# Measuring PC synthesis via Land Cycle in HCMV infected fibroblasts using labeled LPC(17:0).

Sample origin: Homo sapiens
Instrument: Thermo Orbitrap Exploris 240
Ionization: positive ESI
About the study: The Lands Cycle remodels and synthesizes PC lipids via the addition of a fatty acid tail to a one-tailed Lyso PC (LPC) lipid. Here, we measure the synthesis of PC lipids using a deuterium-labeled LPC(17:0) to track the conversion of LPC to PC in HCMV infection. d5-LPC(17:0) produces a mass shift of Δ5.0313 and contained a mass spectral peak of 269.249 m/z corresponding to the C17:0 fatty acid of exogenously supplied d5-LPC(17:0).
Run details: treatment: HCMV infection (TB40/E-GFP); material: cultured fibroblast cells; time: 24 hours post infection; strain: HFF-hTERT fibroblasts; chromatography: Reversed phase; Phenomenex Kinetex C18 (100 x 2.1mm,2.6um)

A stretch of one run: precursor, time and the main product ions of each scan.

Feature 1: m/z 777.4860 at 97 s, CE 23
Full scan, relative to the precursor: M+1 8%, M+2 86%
strong (>30%): 430.697 546.615 488.656 428.701 544.619 486.659 228.966
medium (5-30%): 370.741 604.571 312.782 667.846 256.823 619.631 577.590

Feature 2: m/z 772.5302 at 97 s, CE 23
strong (>30%): 228.968 298.288 187.170 133.843 568.248 210.780 564.715 559.288

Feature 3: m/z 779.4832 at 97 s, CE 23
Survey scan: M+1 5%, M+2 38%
strong (>30%): 430.697 488.656 546.614 548.610 490.652 428.700
medium (5-30%): 372.739 432.694 254.825 606.572 202.089 256.821 314.781 370.741

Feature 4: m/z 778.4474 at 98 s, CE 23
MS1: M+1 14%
strong (>30%): 430.696 428.699 546.614 488.655 486.659 604.571 544.617 370.741
medium (5-30%): 254.824 372.738 312.782 256.821 602.576 662.531

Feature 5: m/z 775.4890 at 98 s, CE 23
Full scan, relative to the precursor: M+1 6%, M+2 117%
strong (>30%): 228.969 428.700 202.089 456.467 581.157 296.764 342.125 179.148 500.932 90.922 144.168

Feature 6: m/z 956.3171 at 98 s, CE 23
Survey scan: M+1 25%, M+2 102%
strong (>30%): 548.611 664.526 546.613 606.568 666.527 782.442 488.655 662.531 430.696 608.564 432.692 550.608
medium (5-30%): 722.486 780.443

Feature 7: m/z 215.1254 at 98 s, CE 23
strong (>30%): 215.125
weak (<5%): 201.024 183.014 210.245 203.021 165.001 200.233

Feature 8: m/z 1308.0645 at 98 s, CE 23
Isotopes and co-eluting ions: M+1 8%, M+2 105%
strong (>30%): 782.441 784.438 780.444
medium (5-30%): 958.318 786.436 778.447 956.318 960.311 228.966
weak (<5%): 666.526 954.323

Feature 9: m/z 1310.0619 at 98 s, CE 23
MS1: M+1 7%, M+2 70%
strong (>30%): 784.438 782.440 786.436 780.443
medium (5-30%): 958.315 960.312 956.319 228.968 778.447 788.432 666.526

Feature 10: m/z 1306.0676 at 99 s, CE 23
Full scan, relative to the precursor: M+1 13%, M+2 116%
strong (>30%): 782.440 780.443 778.446 784.438
medium (5-30%): 956.316 958.315 954.321
weak (<5%): 664.528

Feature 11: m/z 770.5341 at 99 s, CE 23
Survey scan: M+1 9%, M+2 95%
strong (>30%): 388.884 545.179 260.844 392.797 94.858 519.471 395.848

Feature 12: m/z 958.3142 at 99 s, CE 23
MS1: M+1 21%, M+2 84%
strong (>30%): 666.524 548.612 550.608 608.566 664.528 606.568 546.615 782.440 784.438 432.694 490.650 668.521
medium (5-30%): 430.697 434.691

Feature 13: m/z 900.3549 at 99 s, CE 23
strong (>30%): 550.608 548.611 432.694 228.968 606.567 490.654 608.567 610.563 430.697 780.447
medium (5-30%): 668.520 782.435 434.691 666.525

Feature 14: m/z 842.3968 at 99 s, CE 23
strong (>30%): 784.434 490.653 550.607 432.693 256.821 782.440 202.089 254.824 780.443 434.689 548.612 430.699 116.995 830.208

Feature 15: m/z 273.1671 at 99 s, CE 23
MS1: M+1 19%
strong (>30%): 273.167
weak (<5%): 151.092 141.842 162.836 77.098 175.801

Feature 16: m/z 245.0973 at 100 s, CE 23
strong (>30%): 245.098
medium (5-30%): 201.090 231.035
weak (<5%): 189.112 213.024 56.043 217.897 142.912 67.964

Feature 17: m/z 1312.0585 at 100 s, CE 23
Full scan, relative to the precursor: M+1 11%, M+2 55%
strong (>30%): 784.437 786.434 782.440
medium (5-30%): 788.430 780.441 960.311 962.307 778.445 958.310 228.966
weak (<5%): 666.522 202.089

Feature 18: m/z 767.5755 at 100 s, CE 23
strong (>30%): 94.856 355.813 141.894 432.794 143.062 347.773 155.915 83.108 250.918

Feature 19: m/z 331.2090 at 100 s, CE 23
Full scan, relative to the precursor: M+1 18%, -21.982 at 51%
strong (>30%): 331.209
weak (<5%): 253.131 256.205 129.931 120.832

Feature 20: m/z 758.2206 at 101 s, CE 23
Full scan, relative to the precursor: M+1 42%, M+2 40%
strong (>30%): 299.062 429.088 503.108 355.070 281.051
medium (5-30%): 415.037 359.029 221.085 167.055 239.095 341.018 228.959 225.043 295.103

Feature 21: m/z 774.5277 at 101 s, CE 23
strong (>30%): 228.970 202.089 116.050 638.074 374.083 148.167 405.727 124.871 203.129

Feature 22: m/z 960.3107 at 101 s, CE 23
strong (>30%): 666.525 550.607 668.521 608.565 548.610 432.694 784.438 610.564 552.605
medium (5-30%): 606.569 490.653 786.434 726.477 430.697

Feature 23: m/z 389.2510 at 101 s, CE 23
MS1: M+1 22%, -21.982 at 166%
strong (>30%): 389.251
medium (5-30%): 311.137
weak (<5%): 228.966 50.925

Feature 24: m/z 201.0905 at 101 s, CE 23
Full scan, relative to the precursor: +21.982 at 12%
strong (>30%): 187.008 82.945
medium (5-30%): 189.006 80.948 177.997 191.012

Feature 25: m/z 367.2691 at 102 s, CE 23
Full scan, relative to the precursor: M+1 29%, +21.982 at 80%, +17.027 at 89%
strong (>30%): 160.043 335.106
medium (5-30%): 202.089 217.064 90.055 138.955 316.922 119.856 286.878 163.863 224.987 112.095 292.324 58.914

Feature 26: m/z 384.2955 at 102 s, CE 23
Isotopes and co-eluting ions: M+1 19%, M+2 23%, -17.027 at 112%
strong (>30%): 228.973 274.289 52.963 276.007

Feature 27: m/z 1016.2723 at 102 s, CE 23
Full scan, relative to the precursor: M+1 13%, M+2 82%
strong (>30%): 666.524 664.529 548.608 782.440 550.607 784.440 606.568 546.614 780.444 608.567 432.694 668.521 724.483 430.697

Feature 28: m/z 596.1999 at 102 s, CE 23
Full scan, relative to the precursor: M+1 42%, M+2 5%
strong (>30%): 596.199
weak (<5%): 238.040 476.841 351.802 109.022 423.316

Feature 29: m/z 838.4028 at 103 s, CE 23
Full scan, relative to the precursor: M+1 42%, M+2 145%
strong (>30%): 228.970 202.089 488.658 778.448 372.738 430.697 548.609 376.337 256.819 432.696 181.080 196.779 101.980

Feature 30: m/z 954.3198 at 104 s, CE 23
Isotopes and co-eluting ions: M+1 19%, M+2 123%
strong (>30%): 546.615 662.531 664.528 548.609 604.573 430.697 780.443 488.656 228.964 606.567 428.699
medium (5-30%): 544.618 722.487 490.650

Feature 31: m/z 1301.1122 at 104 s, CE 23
strong (>30%): 780.443 782.439 778.446 784.440
medium (5-30%): 786.435 954.320 776.448 202.089 956.319 664.531 411.805 518.962 836.377 817.727

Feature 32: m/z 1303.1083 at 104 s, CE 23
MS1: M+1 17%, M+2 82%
strong (>30%): 780.443 782.440 784.438 778.445
medium (5-30%): 956.319 958.313 786.440 776.450 960.312 788.432 954.321 716.919 222.801 287.287

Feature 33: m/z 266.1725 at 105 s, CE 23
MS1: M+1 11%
strong (>30%): 266.173
weak (<5%): 228.972 228.960 120.846 203.887 89.120 201.914 162.094

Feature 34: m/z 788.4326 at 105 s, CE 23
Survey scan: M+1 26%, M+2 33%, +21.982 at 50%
strong (>30%): 434.690 436.687 552.604 376.731 492.651 554.600 550.608 432.695 430.696 228.971
medium (5-30%): 258.818 374.735 256.821 488.654

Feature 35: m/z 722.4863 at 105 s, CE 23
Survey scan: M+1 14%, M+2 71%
strong (>30%): 372.738 254.824 256.821 430.697 488.656 432.694 374.735 370.741 490.653
medium (5-30%): 80.948 428.700 312.783 202.089 314.779

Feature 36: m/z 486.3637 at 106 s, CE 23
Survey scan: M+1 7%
strong (>30%): 254.824 228.964 80.948 56.943
medium (5-30%): 97.011 324.963

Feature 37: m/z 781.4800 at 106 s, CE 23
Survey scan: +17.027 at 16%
strong (>30%): 432.693 490.653 548.612 430.696 550.607 488.656 256.821 608.567 374.735 546.616
medium (5-30%): 372.739 228.972 606.569 254.824

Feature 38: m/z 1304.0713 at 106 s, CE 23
strong (>30%): 780.444 778.447 782.441
medium (5-30%): 956.315 784.438 954.318 776.450 786.435 228.969 952.315
weak (<5%): 1012.285

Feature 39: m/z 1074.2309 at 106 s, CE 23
strong (>30%): 782.441 666.526 664.528 780.441 784.440 548.612
medium (5-30%): 550.608 668.525 722.484 662.530 606.570 490.652 202.089 546.609

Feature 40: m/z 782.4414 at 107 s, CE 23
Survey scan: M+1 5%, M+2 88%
strong (>30%): 432.693 430.696 490.652 548.610 488.655 550.608 546.614
medium (5-30%): 372.738 256.821 606.569 608.566 374.735 434.691 314.779

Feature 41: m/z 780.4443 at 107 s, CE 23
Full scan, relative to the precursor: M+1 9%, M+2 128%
strong (>30%): 430.697 488.655 548.611 546.613 432.694 490.653 372.738 428.700
medium (5-30%): 606.570 604.572 254.824 256.821 314.779 486.659

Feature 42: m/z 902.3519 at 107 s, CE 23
strong (>30%): 432.694 550.609 436.690 434.691 552.604 548.613 177.977 448.234 620.799 690.452 440.694 291.955 758.036

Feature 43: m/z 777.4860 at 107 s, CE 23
strong (>30%): 430.697 428.700 488.657 546.614 486.658 604.572 228.969 370.742 254.824 372.738 312.783
medium (5-30%): 314.781 673.228 449.424

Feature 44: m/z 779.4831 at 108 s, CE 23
strong (>30%): 430.697 488.654 432.691 548.609 546.614 490.653 428.701
medium (5-30%): 606.569 228.963 202.089 256.821 372.738 254.824 604.572

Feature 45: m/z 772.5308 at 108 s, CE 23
strong (>30%): 384.762 197.946 107.679 104.133 128.715 99.202 136.377

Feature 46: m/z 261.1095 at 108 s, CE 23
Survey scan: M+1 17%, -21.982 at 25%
strong (>30%): 261.109
weak (<5%): 92.976

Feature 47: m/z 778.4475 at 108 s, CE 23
strong (>30%): 430.696 546.614 488.655 428.699 486.658 604.572 544.617 370.741 254.824
medium (5-30%): 312.782 372.737 256.822 662.532 228.965

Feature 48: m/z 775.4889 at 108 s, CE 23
strong (>30%): 228.966 345.610 280.973 85.615 84.273 154.390

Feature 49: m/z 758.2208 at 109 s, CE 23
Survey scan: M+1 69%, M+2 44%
strong (>30%): 299.061 504.105 300.061 430.089 281.051 355.070 429.089 503.109 359.030 282.053 356.070 416.038 415.036 239.095

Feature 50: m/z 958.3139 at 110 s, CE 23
strong (>30%): 666.525 548.611 550.608 664.527 608.568 606.570 490.652 432.694 668.524 782.441
medium (5-30%): 546.614 430.697 228.961 784.441

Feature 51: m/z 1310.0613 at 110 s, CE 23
strong (>30%): 784.437 782.440 786.435 780.444
medium (5-30%): 960.307 958.315 778.448 228.962 962.309 788.430 956.315 1018.267
weak (<5%): 782.531 664.529

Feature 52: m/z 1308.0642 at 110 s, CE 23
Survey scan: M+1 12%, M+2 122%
strong (>30%): 782.441 780.444 784.439
medium (5-30%): 778.449 786.435 958.314 956.319 960.312

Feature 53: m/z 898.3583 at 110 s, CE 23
strong (>30%): 548.611 430.696 228.963 546.613 606.567 780.441 664.524 782.444 550.607 490.653
medium (5-30%): 432.694 428.699 148.139 636.658

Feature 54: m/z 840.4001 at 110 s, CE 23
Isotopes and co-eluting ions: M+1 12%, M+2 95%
strong (>30%): 548.613 490.651 430.696 546.613 606.574 782.440 432.693 125.861 496.193 184.873 452.743 211.971 633.128 470.391

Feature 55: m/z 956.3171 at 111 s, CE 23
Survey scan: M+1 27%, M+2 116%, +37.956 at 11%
strong (>30%): 548.611 664.528 666.523 606.570 546.615 488.654 782.443 662.533 432.694 780.446 490.653
medium (5-30%): 430.697 608.566 604.572

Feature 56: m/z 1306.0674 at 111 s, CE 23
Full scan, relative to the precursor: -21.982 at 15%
strong (>30%): 782.441 780.444 778.446
medium (5-30%): 784.438 956.315 958.314 954.320 776.448 664.530
weak (<5%): 1016.272 786.434 228.971

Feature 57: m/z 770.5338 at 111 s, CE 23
strong (>30%): 80.948 382.766 643.710 560.298 699.003 469.470 165.830

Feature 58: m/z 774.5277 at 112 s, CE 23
strong (>30%): 228.966 408.114 566.369 458.358 335.892 491.306 154.108 99.056 105.986 411.233 88.861 189.141

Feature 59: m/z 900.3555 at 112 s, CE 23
strong (>30%): 203.085 550.609 548.610 432.694
medium (5-30%): 666.525 608.565 228.965 430.698 802.716 403.992 95.962 194.846 668.516 858.985

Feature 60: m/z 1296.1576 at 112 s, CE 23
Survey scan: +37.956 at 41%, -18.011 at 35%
strong (>30%): 782.440 780.443 778.448 784.444
medium (5-30%): 958.314 956.315 1071.518 534.311 711.312 185.959 633.903

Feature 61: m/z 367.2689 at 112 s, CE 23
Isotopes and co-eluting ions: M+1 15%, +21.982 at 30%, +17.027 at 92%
strong (>30%): 160.043 335.107
medium (5-30%): 217.064 143.043 82.945 228.961 174.158 59.053 148.071 68.047

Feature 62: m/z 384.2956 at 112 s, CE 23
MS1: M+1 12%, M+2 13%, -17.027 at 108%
strong (>30%): 228.962 321.499 73.711 51.425 60.871 288.418 150.489 280.318 84.134 104.350

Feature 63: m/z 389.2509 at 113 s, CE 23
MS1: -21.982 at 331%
strong (>30%): 389.251
medium (5-30%): 311.137
weak (<5%): 228.966 376.703

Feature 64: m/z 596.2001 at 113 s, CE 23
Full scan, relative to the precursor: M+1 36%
strong (>30%): 596.199
weak (<5%): 228.971 515.247 139.180 89.935 115.990

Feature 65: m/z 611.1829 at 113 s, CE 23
strong (>30%): 356.070 355.070
medium (5-30%): 256.821 239.095 258.818 611.185 80.948 416.039 221.084 588.295 122.905 172.880 175.147 405.472

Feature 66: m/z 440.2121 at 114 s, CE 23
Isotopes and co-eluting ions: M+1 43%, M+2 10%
strong (>30%): 440.212
weak (<5%): 373.277 117.125 102.997 131.094 84.017

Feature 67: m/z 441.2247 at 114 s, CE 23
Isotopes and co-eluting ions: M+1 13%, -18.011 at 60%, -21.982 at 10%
strong (>30%): 441.221
weak (<5%): 227.827 439.479 123.934

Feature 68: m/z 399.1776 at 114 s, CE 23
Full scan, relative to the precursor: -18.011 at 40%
strong (>30%): 399.178
weak (<5%): 228.971 180.858 55.984 66.917

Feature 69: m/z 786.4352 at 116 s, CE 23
strong (>30%): 434.691 432.693 552.605 550.608 436.687 490.651 610.564 376.732
medium (5-30%): 374.734 316.777 256.822 554.603 430.697 258.819

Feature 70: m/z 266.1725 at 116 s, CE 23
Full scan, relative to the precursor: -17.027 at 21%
strong (>30%): 266.172
weak (<5%): 202.066 228.961 125.940 142.989 104.976

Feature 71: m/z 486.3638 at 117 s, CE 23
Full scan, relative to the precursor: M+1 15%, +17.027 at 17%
strong (>30%): 254.824 228.966 80.948 196.865
medium (5-30%): 483.978

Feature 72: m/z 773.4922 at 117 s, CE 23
strong (>30%): 228.966 352.358 405.301
medium (5-30%): 149.842 334.337 455.025 322.955

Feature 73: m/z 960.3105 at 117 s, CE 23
strong (>30%): 550.609 668.521 666.524 548.611 608.565 490.652 664.529 432.694 552.606 786.435 784.435 724.482 606.569 726.474

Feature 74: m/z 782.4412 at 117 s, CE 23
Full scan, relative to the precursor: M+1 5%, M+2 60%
strong (>30%): 432.693 430.697 548.610 490.652 488.655 550.607 546.614 434.691 606.570
medium (5-30%): 374.735 372.738 256.821 608.566 254.824

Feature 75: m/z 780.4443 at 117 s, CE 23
strong (>30%): 430.696 546.614 488.656 548.610 432.693 490.652 372.738
medium (5-30%): 606.569 428.702 254.824 256.820 314.779 604.572 370.741

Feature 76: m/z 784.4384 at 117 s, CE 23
strong (>30%): 432.694 550.607 434.690 490.652 430.697 548.610 374.734 608.564
medium (5-30%): 256.820 552.604 610.563 488.655 258.818 372.737

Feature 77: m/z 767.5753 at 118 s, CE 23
strong (>30%): 228.966 202.089 360.771 475.464 80.948 191.232 402.183

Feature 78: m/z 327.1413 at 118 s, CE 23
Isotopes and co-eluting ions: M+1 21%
strong (>30%): 327.141
weak (<5%): 271.079

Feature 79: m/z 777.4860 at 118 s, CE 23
strong (>30%): 546.613 430.698 488.656 428.701 486.659 256.821 372.737 356.917 544.620 254.823 321.098 662.523 87.017
medium (5-30%): 421.672

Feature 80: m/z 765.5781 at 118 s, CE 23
strong (>30%): 466.133 92.079 80.948 204.841 86.992 201.225

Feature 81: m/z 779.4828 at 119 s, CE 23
strong (>30%): 430.696 546.614 490.653
medium (5-30%): 548.610 488.656 228.970 432.695 606.570 254.824 428.702 202.089 372.739 604.574 486.656

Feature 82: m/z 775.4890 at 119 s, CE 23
strong (>30%): 228.964 202.089 426.678 270.935 124.109 179.001 204.236 335.249 91.947 147.821 197.076

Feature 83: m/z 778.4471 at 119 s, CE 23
strong (>30%): 488.655 430.697 546.615 428.702 486.661 604.570 372.738 544.616 254.824 370.741
medium (5-30%): 314.780 312.783 256.821 426.676

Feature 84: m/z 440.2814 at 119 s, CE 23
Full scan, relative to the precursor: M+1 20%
strong (>30%): 311.129
medium (5-30%): 440.279
weak (<5%): 76.011 228.967

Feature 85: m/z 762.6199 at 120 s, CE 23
strong (>30%): 228.969 202.089 80.948 604.360 257.774 214.870 575.397 165.182 149.045 278.188

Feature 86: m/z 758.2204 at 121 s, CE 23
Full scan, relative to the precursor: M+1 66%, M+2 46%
strong (>30%): 299.061 429.089 503.107 355.070 415.036 281.050 359.029
medium (5-30%): 149.045 221.084 239.095 295.103 225.043 341.019 80.948

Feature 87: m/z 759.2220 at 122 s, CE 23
strong (>30%): 299.061 430.091 300.063 504.109 429.089 416.037 281.051 359.029
medium (5-30%): 356.071 355.070 415.038 239.096 225.043 360.028

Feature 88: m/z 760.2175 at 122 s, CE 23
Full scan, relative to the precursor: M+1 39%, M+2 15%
strong (>30%): 299.061 431.088 301.060 355.070 300.062 415.037 505.108 430.090 281.052 417.036 149.045 357.068
medium (5-30%): 202.089 361.028

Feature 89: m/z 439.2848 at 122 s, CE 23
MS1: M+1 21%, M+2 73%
strong (>30%): 310.134
medium (5-30%): 228.961 424.951 228.975 311.130 434.355 114.049 357.744 311.077 417.847

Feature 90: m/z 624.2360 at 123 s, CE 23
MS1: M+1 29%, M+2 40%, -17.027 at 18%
strong (>30%): 202.089 252.850 206.760 588.698 296.044

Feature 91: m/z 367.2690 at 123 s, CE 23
strong (>30%): 160.043 80.948 308.762 335.106 202.089 228.968 217.065
medium (5-30%): 248.806 62.969 56.999 185.777 209.818 89.871 71.097
